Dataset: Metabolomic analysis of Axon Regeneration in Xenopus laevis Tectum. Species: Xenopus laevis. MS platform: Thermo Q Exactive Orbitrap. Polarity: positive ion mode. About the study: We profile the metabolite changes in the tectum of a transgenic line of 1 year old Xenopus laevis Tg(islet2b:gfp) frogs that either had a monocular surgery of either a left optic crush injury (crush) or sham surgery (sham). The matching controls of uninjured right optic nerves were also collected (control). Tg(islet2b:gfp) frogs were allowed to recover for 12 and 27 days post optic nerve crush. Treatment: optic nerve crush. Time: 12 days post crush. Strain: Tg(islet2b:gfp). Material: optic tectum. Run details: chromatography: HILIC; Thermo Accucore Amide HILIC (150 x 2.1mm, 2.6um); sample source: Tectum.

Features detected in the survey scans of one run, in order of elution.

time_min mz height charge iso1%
2.49 144.9818 2.3e5 - -
2.49 631.2992 2.3e5 - -
2.49 393.2082 2.2e5 - -
2.49 414.1465 2.2e5 1 31
2.49 127.1228 2.2e5 - -
2.49 698.4220 2.2e5 - -
2.49 155.1441 2.1e5 - -
2.49 493.3119 2.1e5 - -
2.49 155.1175 2.1e5 - -
2.49 91.0545 2.1e5 - -
2.49 509.2862 2.1e5 - -
2.49 388.3926 2.0e5 - -
2.49 153.1383 2.0e5 - -
2.49 354.4082 2.0e5 - -
2.49 132.0030 2.0e5 - -
2.49 368.3511 1.9e5 - -
2.49 160.1328 1.9e5 - -
2.49 322.1343 1.8e5 - -
2.49 159.1124 1.8e5 - -
2.49 336.2732 1.7e5 - -
2.49 742.4478 1.7e5 - -
2.49 200.2367 1.7e5 - -
2.49 387.0858 1.6e5 - -
2.49 334.2862 1.6e5 - -
2.49 497.2343 1.6e5 - -
2.49 371.0911 1.6e5 - -
2.49 279.0832 1.6e5 - -
2.49 372.2578 1.6e5 - -
2.49 347.1297 1.5e5 - -
2.49 71.0820 1.5e5 - -
2.49 621.4380 1.5e5 - -
2.49 126.1105 1.5e5 - -
2.49 188.1639 1.4e5 - -
2.49 330.3144 1.4e5 - -
2.49 129.1385 1.4e5 - -
2.49 146.9800 1.4e5 - -
2.49 119.0853 1.4e5 - -
2.49 428.3357 1.3e5 - -
2.49 719.3507 1.3e5 - -
2.49 437.2345 1.2e5 - -
2.49 150.1274 1.2e5 - -
2.49 495.0888 1.1e5 - -
2.49 328.3197 1.1e5 - -
2.49 838.5262 1.1e5 - -
2.49 244.1900 1.1e5 - -
2.49 378.1969 1.0e5 - -
2.49 656.3923 1.0e5 - -
2.49 342.2111 1.0e5 - -
2.49 516.3881 9.4e4 - -
2.49 283.1742 9.0e4 - -
2.49 174.1848 8.9e4 - -
2.49 362.2467 8.9e4 - -
2.49 342.2626 8.7e4 - -
2.49 172.1327 8.6e4 - -
2.49 117.1022 8.1e4 - -
2.49 405.0523 8.1e4 - -
2.49 91.0536 7.8e4 - -
2.49 286.2729 7.7e4 - -
2.52 106.0863 2.5e5 - -
2.56 388.2526 9.5e5 - -
2.56 240.1797 9.5e5 - -
2.56 69.0453 9.0e5 - -
2.56 212.1485 8.8e5 - -
2.56 532.3825 7.0e5 - -
2.56 272.0993 6.5e5 1 13
2.56 251.1844 6.5e5 1 13
2.56 308.2420 6.3e5 1 19
2.56 284.2056 6.3e5 1 14
2.56 326.3769 6.0e5 1 22
2.56 284.3219 5.6e5 - -
2.56 488.3563 5.5e5 1 30
2.56 282.3145 5.5e5 - -
2.56 368.4237 5.4e5 - -
2.56 620.4346 5.0e5 1 34
2.56 268.2108 4.9e5 - -
2.56 300.2885 4.9e5 - -
2.56 296.2421 4.5e5 1 21
2.56 198.0971 4.2e5 - -
2.56 312.3612 4.0e5 - -
2.56 566.3433 3.9e5 - -
2.56 610.3693 3.9e5 1 31
2.56 284.3381 3.9e5 - -
2.56 263.0879 3.8e5 - -
2.56 196.2053 3.7e5 - -
2.56 444.3303 3.7e5 - -
2.56 133.0757 3.5e5 - -
2.56 167.1537 3.5e5 - -
2.56 522.3172 3.5e5 - -
2.56 664.4605 3.4e5 1 36
2.56 177.0878 3.3e5 - -
2.56 285.3270 3.3e5 - -
2.56 328.2317 3.3e5 - -
2.56 180.0583 3.3e5 - -
2.56 478.2912 3.2e5 - -
2.56 460.2675 3.0e5 - -
2.56 354.4080 2.9e5 - -
2.56 654.3953 2.8e5 1 48
2.56 217.1040 2.6e5 - -
2.56 336.2359 2.5e5 - -
2.56 277.0766 2.4e5 1 21
2.56 564.3570 2.4e5 - -
2.56 252.1432 2.4e5 - -
2.56 312.2885 2.3e5 - -
2.56 200.0536 2.3e5 - -
2.56 374.3402 2.2e5 - -
2.56 270.2781 2.2e5 - -
2.56 698.4216 2.2e5 - -
2.56 577.4117 2.2e5 - -
2.56 322.1341 2.1e5 - -
2.56 159.1123 2.0e5 - -
2.56 400.3043 2.0e5 - -
2.56 434.2651 2.0e5 - -
2.56 428.3353 1.9e5 - -
2.56 336.2731 1.9e5 - -
2.56 599.3880 1.8e5 - -
2.56 220.0896 1.8e5 - -
2.56 278.2317 1.7e5 - -
2.56 87.1001 1.7e5 - -
2.56 210.1345 1.7e5 - -
2.56 91.0544 1.6e5 - -
2.56 306.3053 1.5e5 - -
2.56 368.3507 1.5e5 - -
2.56 71.0819 1.5e5 - -
2.56 421.3157 1.4e5 - -
2.56 752.5124 1.4e5 - -
2.56 388.3921 1.4e5 - -
2.56 433.2821 1.4e5 - -
2.56 568.3402 1.4e5 - -
2.56 277.1129 1.3e5 - -
2.56 342.2627 1.2e5 - -
2.56 350.1656 1.2e5 - -
2.56 696.4348 1.2e5 - -
2.56 652.4086 1.2e5 - -
2.56 444.3069 1.2e5 - -
2.56 452.3201 1.1e5 - -
2.56 322.2941 1.1e5 - -
2.56 462.2965 1.1e5 - -
2.56 420.3303 1.1e5 - -
2.56 280.1899 1.1e5 - -
2.56 137.0423 1.1e5 - -
2.56 786.4736 1.0e5 - -
2.56 524.3145 1.0e5 - -
2.56 796.5394 9.9e4 - -
2.56 364.3406 9.6e4 - -
2.56 268.1029 9.2e4 - -
2.56 480.2882 9.1e4 - -
2.56 179.0632 8.6e4 - -
2.56 167.0922 8.5e4 - -
2.56 448.3615 8.3e4 - -
2.56 394.3513 8.3e4 - -
2.56 864.5498 8.3e4 - -
2.56 327.2994 7.9e4 - -
2.56 139.0497 7.8e4 - -
2.56 506.3228 7.7e4 - -
2.56 142.1416 7.3e4 - -
2.56 174.1847 7.2e4 - -
2.56 298.1849 7.2e4 - -
2.56 92.9455 7.2e4 - -
2.56 354.2836 7.2e4 - -
2.56 512.4140 7.0e4 - -
2.58 84.0578 7.6e5 - -
2.58 100.0871 7.3e5 - -
2.58 138.0909 8.8e4 - -
2.58 223.1726 8.7e4 - -
2.59 71.0245 4.9e5 - -
2.59 81.0460 2.6e5 - -
2.59 149.0817 1.8e5 - -
2.61 138.1216 4.2e5 - -
2.65 346.3092 7.9e5 1 25
2.65 282.3146 6.3e5 - -
2.65 298.3457 6.2e5 1 24
2.65 432.2788 6.2e5 - -
2.65 774.5406 6.1e5 1 53
2.65 88.1124 6.1e5 - -
2.65 105.1104 6.0e5 - -
2.65 284.3218 4.9e5 - -
2.65 576.4086 4.7e5 1 35
2.65 476.3049 4.5e5 1 24
2.65 838.5341 4.2e5 - -
2.65 270.3145 4.1e5 1 21
2.65 183.1064 4.0e5 - -
2.65 79.9901 3.5e5 - -
2.65 748.5251 3.5e5 1 46
2.65 340.3925 3.4e5 1 26
2.65 750.5413 3.3e5 1 42
2.65 610.3696 3.2e5 - -
2.65 328.2317 3.1e5 - -
2.65 812.5202 3.0e5 1 47
2.65 263.0879 3.0e5 - -
2.65 520.3310 2.9e5 - -
2.65 273.1662 2.4e5 - -
2.65 175.0011 2.4e5 - -
2.65 115.1229 2.4e5 - -
2.65 708.4868 2.2e5 1 31
2.65 342.3355 2.2e5 - -
2.65 336.2361 2.1e5 - -
2.65 337.2453 2.1e5 - -
2.65 374.3403 2.0e5 1 23
2.65 195.0983 1.8e5 - -
2.65 533.3859 1.8e5 - -
2.65 203.1748 1.7e5 - -
2.65 210.1345 1.7e5 - -
2.65 810.5038 1.6e5 1 56
2.65 261.1299 1.5e5 - -
2.65 489.3597 1.4e5 - -
2.65 376.3560 1.4e5 - -
2.65 472.3617 1.3e5 - -
2.65 608.3828 1.3e5 - -
2.65 523.3206 1.1e5 - -
2.65 372.2578 1.1e5 - -
2.65 330.1985 9.9e4 - -
2.65 217.0770 9.8e4 - -
2.65 326.2524 9.3e4 - -
2.65 284.2939 9.3e4 - -
2.65 409.1818 9.0e4 - -
2.65 536.3633 8.3e4 - -
2.65 445.3336 8.1e4 - -
2.65 301.2919 8.0e4 - -
2.65 155.0689 7.8e4 - -
2.65 360.2882 7.8e4 - -
2.65 340.2567 7.0e4 - -
2.65 753.5156 6.8e4 - -
2.66 159.0272 3.5e5 - -
2.66 284.3382 3.0e5 - -
2.66 138.0424 2.5e5 - -
2.66 273.0833 1.9e5 - -
2.66 365.1559 1.4e5 - -
2.66 462.3479 1.1e5 - -
2.66 119.1178 1.1e5 - -
2.66 340.3198 1.0e5 - -
2.66 708.5086 8.2e4 - -
2.66 295.0873 8.1e4 - -
2.66 784.4869 8.1e4 - -
2.66 155.1538 7.8e4 - -
2.66 506.3225 7.3e4 - -
2.68 83.0605 7.7e5 - -
2.68 84.0578 7.4e5 - -
2.68 83.0566 2.7e5 - -
2.70 195.1221 5.9e5 1 8
2.70 239.1481 2.2e5 - -
2.70 283.3179 1.5e5 - -
2.70 369.4271 1.5e5 - -
2.70 350.3252 1.4e5 - -
2.70 336.3095 1.3e5 - -
2.70 349.3282 1.3e5 - -
2.70 301.2040 1.1e5 - -
2.70 319.2814 1.0e5 - -
2.70 173.1068 9.9e4 - -
2.70 368.3510 9.5e4 - -
2.70 298.1849 8.8e4 - -
2.70 190.1067 8.7e4 - -
2.70 313.3646 8.4e4 - -
2.70 241.1830 8.1e4 - -
2.70 103.1312 7.6e4 - -
2.70 390.3351 6.9e4 - -
2.70 213.1519 6.9e4 - -
2.72 790.5355 2.7e5 - -
2.72 839.5389 2.0e5 - -
2.72 776.5561 1.4e5 1 56
2.72 278.0664 7.0e4 - -
2.73 91.1135 6.8e5 - -
2.73 72.0813 5.9e5 - -
2.73 152.0814 4.3e5 - -
2.75 222.1692 5.2e5 - -
2.75 122.0810 2.0e5 - -
2.77 83.0619 8.5e5 - -
2.77 96.0558 3.4e5 - -
2.77 83.0574 3.2e5 - -
2.80 792.5514 5.6e5 - -
2.80 284.3380 3.9e5 - -
2.80 318.2780 3.6e5 - -
2.80 765.5233 3.3e5 - -
2.80 320.2935 3.0e5 - -
2.80 554.2857 2.1e5 - -
2.80 337.1450 1.9e5 - -
2.80 738.5043 1.8e5 - -
2.80 206.1016 1.6e5 - -
2.80 349.3281 1.6e5 - -
2.80 791.5388 1.5e5 - -
2.80 351.1996 1.5e5 - -
2.80 321.2913 1.4e5 - -
2.80 389.2559 1.3e5 - -
2.80 762.5042 1.1e5 - -
2.80 206.0821 1.1e5 - -
2.80 528.2700 9.8e4 - -
2.82 82.0421 1.2e5 - -
2.82 530.2858 1.1e5 - -
2.84 83.0564 2.9e5 - -
2.86 134.0808 1.0e5 - -
2.86 128.1431 6.8e4 - -
2.87 79.0295 1.8e5 - -
2.87 739.5071 7.6e4 - -
2.89 764.5200 5.5e5 - -
2.89 193.1330 2.9e5 - -
2.89 236.1498 2.8e5 - -
2.89 793.5546 2.3e5 1 29
2.89 766.5363 2.2e5 1 49
2.89 700.5250 1.2e5 - -
2.89 740.5202 1.2e5 1 40
2.89 728.5561 1.1e5 - -
2.89 183.1001 8.7e4 - -
2.91 228.2678 7.9e5 1 17
2.91 258.2782 5.9e5 1 16
2.91 286.3093 4.5e5 1 20
2.91 182.1898 3.6e5 - -
2.91 288.2886 3.0e5 - -
2.91 366.2908 2.3e5 1 33
2.91 768.5520 1.9e5 1 60
2.91 334.2858 1.9e5 - -
2.91 314.3403 1.6e5 - -
2.91 217.1040 1.5e5 - -
2.91 312.2156 1.4e5 - -
2.91 131.1621 1.4e5 - -
2.91 272.2937 1.2e5 - -
2.91 200.2366 1.2e5 - -
2.91 362.3039 1.1e5 - -
2.91 388.2402 1.1e5 - -
2.91 214.2522 1.0e5 - -
2.91 111.0553 1.0e5 - -
2.91 229.2348 8.0e4 - -
2.93 132.1016 7.9e5 - -
2.93 105.1104 7.6e5 - -
2.93 282.3146 5.8e5 - -
2.93 233.2004 5.0e5 - -
2.93 348.3248 4.9e5 - -
2.93 87.1001 4.9e5 - -
2.93 118.0861 4.4e5 - -
2.93 79.9901 4.0e5 - -
2.93 312.2885 3.5e5 - -
2.93 296.2936 2.4e5 - -
2.93 270.2782 2.4e5 - -
2.93 103.0948 2.3e5 - -
2.93 242.2833 2.1e5 - -
2.93 338.2595 1.9e5 - -
2.93 263.0879 1.9e5 - -
2.93 305.1559 1.7e5 - -
2.93 172.1690 1.4e5 - -
2.93 332.2701 1.2e5 - -
2.93 160.1327 9.7e4 - -
2.93 365.1558 9.0e4 - -
2.93 200.2002 8.7e4 - -
2.93 277.1130 8.6e4 - -
2.93 186.1846 8.3e4 - -
2.93 220.2052 8.2e4 - -
2.93 319.2815 8.0e4 - -
2.93 302.2832 7.8e4 - -
2.96 284.3386 3.1e5 - -
2.96 284.3411 1.5e5 - -
2.96 166.0718 1.4e5 - -
2.96 250.1038 1.3e5 - -
2.96 452.2658 9.5e4 - -
2.96 274.2730 8.8e4 - -
2.98 94.0653 3.1e5 - -
2.98 83.0633 1.1e5 - -
2.98 83.0531 1.0e5 - -
3.00 114.0661 9.7e5 - -
3.00 83.0564 2.9e5 - -
3.01 408.2435 7.3e4 - -
3.05 79.0421 1.2e5 - -
3.05 99.0554 1.0e5 - -
3.05 74.0979 7.4e4 - -
3.07 808.5791 1.9e5 - -
3.08 313.3200 6.6e5 1 23
3.08 314.3041 6.0e5 1 22
3.08 348.2090 5.6e5 1 19
3.08 228.2314 4.7e5 - -
3.08 124.0867 4.4e5 - -
3.08 230.2470 3.1e5 1 15
3.08 353.1439 1.5e5 - -
3.08 83.0531 9.6e4 - -
3.10 284.3230 4.0e5 - -
3.10 272.2766 1.8e5 - -
3.10 167.1537 1.8e5 - -
3.10 360.2366 1.6e5 - -
3.10 110.0713 1.3e5 - -
3.10 336.2829 7.9e4 - -
3.10 536.3633 7.2e4 - -
3.12 81.3937 2.1e5 - -
3.12 81.5051 8.6e4 - -
3.14 100.0394 2.7e5 - -
3.14 86.0240 1.2e5 - -
3.14 89.6172 1.1e5 - -
3.14 369.3825 9.5e4 - -
3.15 244.2262 9.6e4 - -
3.15 278.0662 8.6e4 - -
3.17 272.1846 5.5e5 1 22
3.19 832.5820 9.3e5 1 60
3.19 804.5507 8.2e5 1 47
3.19 834.5987 4.9e5 1 53
3.19 878.5660 3.3e5 1 76
3.19 243.1483 2.3e5 - -
3.19 818.6028 2.1e5 1 47
3.19 346.2210 1.9e5 1 30
3.19 852.5505 1.8e5 1 60
3.19 599.3878 1.5e5 - -
3.19 793.5906 1.2e5 - -
3.19 286.2923 1.0e5 - -
3.19 828.5500 9.7e4 - -
3.19 89.7288 9.2e4 - -
3.19 212.2002 7.7e4 - -
